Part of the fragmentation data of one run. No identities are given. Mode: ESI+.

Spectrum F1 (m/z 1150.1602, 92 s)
185.1425   90
228.0781   70
229.1339   999
230.1385   146
231.1515   359
252.3056   65
454.1592   52
811.3958   74
1021.8760   57
1082.4038   58

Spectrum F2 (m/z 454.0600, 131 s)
114.0362   162
125.9814   357
145.0322   202
190.0550   172
207.0164   175
255.0361   999
256.0360   389
270.0535   234
272.0480   160
341.1404   160

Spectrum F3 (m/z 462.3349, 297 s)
82.9058   143
107.0540   147
121.0681   154
152.0520   152
195.0928   139
252.2518   175
264.2516   143
282.2638   999
284.2722   292
385.2659   162

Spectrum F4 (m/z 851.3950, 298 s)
117.0349   159
136.0463   286
184.0430   234
265.1179   178
266.7746   192
399.1989   163
437.1853   999
439.1831   230
612.3033   168
808.0041   199

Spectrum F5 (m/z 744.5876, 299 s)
184.0499   999
185.0531   77
203.0790   96
360.0858   73
442.2874   71
603.5339   160
604.5140   101
681.3666   83
742.5709   81
744.5789   70

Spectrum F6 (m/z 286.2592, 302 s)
100.0406   600
106.0686   160
115.0299   157
171.0218   164
238.2549   171
242.2269   190
268.1335   157
268.2450   999
269.2502   307
286.2579   328

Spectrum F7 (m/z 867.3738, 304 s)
437.1817   51
438.1877   45
453.1596   999
454.1630   242
455.1588   109

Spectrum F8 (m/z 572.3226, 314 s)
95.0531   126
120.9248   303
231.1074   124
289.1294   999
290.1349   231
291.1211   115
293.1054   115
341.7469   109
449.1321   146
507.5082   120

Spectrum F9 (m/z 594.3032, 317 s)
105.0797   86
142.9123   304
182.0631   83
184.0484   142
283.0002   176
289.1290   104
291.1324   100
311.1134   999
311.2147   92
312.1144   160

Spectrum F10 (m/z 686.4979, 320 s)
120.0530   75
140.0403   75
260.1214   75
272.2789   999
273.2845   403
274.2859   114
339.0913   76
437.1801   139
438.1869   78
438.2183   84

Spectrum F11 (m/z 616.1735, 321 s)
184.0484   64
296.2550   56
324.2870   65
327.0837   66
440.2110   54
555.1639   59
557.1577   405
558.1658   72
614.1770   126
616.1749   999

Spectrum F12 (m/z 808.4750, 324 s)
104.0747   121
184.0497   668
391.2394   101
393.1891   145
394.2022   99
437.1852   164
483.2373   445
542.3156   999
543.3196   395
544.3309   117

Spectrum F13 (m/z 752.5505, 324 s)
330.2667   139
337.0930   999
338.0945   185
338.2926   150
339.2964   104
361.2596   121
389.2968   220
392.2780   103
437.1856   985
438.1912   346

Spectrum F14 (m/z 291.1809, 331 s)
163.0818   65
191.0854   64
203.0861   126
204.0879   113
217.1029   96
219.1149   131
233.1347   582
234.1371   221
249.1673   999
250.1722   330

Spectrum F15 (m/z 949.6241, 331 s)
104.0743   66
184.0488   478
454.2850   107
455.2780   34
496.3338   999
497.3370   258
498.2505   202
498.3435   95
499.2517   119
518.3163   100

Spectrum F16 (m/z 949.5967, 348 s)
438.2876   436
464.3066   999
465.3107   320
466.3225   211
482.3551   297
486.2899   393
487.2887   204
508.3688   579
510.3501   359
511.3493   224

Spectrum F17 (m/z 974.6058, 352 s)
264.2576   95
292.2815   90
310.2944   98
447.2987   83
452.3061   178
464.3078   999
465.3106   291
508.3659   368
509.3689   102
510.3455   119

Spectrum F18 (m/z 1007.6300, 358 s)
184.0498   107
341.2921   432
342.2970   159
421.2622   73
464.3035   136
482.3180   999
483.3200   330
524.3647   364
525.3669   124
526.3105   87

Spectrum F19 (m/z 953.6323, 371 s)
341.3027   127
427.2500   137
445.2570   290
466.3235   205
488.3044   999
489.3080   135
490.2920   67
490.3239   71
492.3397   186
572.3572   74

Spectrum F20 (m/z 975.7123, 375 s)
466.3218   864
467.3282   312
508.3703   403
509.3706   203
510.3863   999
510.4513   109
511.3877   294
514.3168   170
532.3580   106
630.6185   175

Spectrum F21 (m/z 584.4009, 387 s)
104.0720   521
145.9963   128
146.9523   144
395.3437   170
523.3151   180
524.3116   156
525.3236   999
526.3288   370
582.3835   113
584.3955   226

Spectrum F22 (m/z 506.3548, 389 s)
88.0407   176
184.0527   229
188.0730   179
270.3027   176
283.1405   210
334.3322   999
335.3335   360
349.3296   186
352.3631   181
369.3255   304

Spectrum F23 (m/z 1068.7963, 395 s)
184.0518   270
184.0734   181
538.3121   169
679.4232   247
682.4872   205
740.5521   999
741.5470   583
742.5499   259
766.5751   183
793.5623   169

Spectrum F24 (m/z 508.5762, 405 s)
84.9907   58
107.0171   58
133.0564   58
135.0477   66
144.0713   59
239.1277   69
240.2450   60
256.2815   59
506.5616   78
508.5735   999

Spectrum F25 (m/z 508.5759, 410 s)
93.0360   50
179.0581   53
202.0966   86
202.1089   53
202.1129   85
248.1130   191
266.1237   79
285.0847   55
478.2643   54
508.5755   999

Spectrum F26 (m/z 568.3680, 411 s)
85.9686   133
134.0052   138
176.9699   516
507.3182   287
525.3236   999
526.3296   412
527.3336   269
528.3560   125
533.0848   135
565.4379   148

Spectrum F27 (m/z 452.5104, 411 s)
141.1010   87
169.0025   107
173.1268   84
187.0113   236
188.0145   136
193.1759   95
225.0930   102
247.0314   88
247.2251   87
452.5104   999

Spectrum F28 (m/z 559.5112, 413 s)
97.0664   154
130.1275   156
164.9688   160
167.0566   174
183.0921   147
336.3664   142
387.2234   149
425.3317   145
499.3121   567
559.5099   999

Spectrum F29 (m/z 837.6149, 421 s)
146.9544   174
184.0505   999
650.5150   76
775.5167   77
777.5417   78
782.5588   83
783.5239   83
833.5823   87
834.5985   116
837.6059   109

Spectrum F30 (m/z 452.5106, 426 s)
119.0203   86
161.0671   77
210.9136   83
235.1080   92
235.1293   86
246.0793   83
336.3401   82
389.2173   92
450.1731   96
452.5099   999

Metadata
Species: Homo sapiens
Acquired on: maXis
Material: sputum
Method: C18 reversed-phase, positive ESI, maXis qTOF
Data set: Cross Sectional CF Sputum Samples
MassIVE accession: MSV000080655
